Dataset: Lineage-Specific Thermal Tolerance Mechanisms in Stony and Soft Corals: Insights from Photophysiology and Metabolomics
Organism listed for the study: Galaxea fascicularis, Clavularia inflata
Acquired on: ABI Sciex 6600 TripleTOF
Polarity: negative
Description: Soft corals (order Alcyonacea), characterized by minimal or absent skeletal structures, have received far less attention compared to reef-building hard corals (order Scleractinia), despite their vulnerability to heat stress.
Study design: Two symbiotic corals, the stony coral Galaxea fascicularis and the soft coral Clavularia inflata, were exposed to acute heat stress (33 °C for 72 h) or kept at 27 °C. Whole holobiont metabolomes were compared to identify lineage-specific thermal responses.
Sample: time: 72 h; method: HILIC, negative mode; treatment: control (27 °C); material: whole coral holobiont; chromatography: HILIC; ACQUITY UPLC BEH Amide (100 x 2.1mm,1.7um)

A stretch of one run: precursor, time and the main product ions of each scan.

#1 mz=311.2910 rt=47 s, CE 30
80.9147 (2), 311.2895 (100)

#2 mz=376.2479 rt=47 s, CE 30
126.0556 (100)

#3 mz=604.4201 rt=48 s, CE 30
112.0393 (2), 257.2227 (1), 268.0912 (1), 301.2179 (1), 302.2190 (1), 303.2301 (1), 348.1812 (1), 602.4959 (1), 604.4232 (100)

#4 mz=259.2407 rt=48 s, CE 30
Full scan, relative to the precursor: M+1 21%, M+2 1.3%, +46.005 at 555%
78.9207 (100), 259.2427 (9)

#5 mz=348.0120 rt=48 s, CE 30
78.9189 (100)

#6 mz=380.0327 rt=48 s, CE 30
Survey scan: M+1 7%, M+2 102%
78.9190 (100), 87.0097 (3), 130.0145 (4), 282.2497 (3)

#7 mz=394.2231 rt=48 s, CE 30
61.9911 (1), 78.9193 (3), 80.9179 (2), 80.9658 (1), 125.0420 (1), 142.0501 (3), 143.0489 (1), 144.0517 (2), 394.2247 (100)

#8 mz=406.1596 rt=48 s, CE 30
78.9189 (32), 112.0403 (32), 124.0432 (54), 156.0644 (100), 214.0871 (19), 229.0932 (48), 257.0854 (17)

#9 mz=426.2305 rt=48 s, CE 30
61.9871 (3), 78.9179 (6), 237.0324 (5), 406.2609 (26), 426.2357 (100)

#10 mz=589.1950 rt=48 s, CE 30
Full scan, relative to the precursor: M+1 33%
78.9187 (100), 303.2351 (2)

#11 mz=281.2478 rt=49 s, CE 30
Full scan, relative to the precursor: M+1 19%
80.9166 (1), 281.2474 (100)

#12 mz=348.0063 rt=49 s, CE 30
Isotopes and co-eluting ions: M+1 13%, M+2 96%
78.9188 (100)
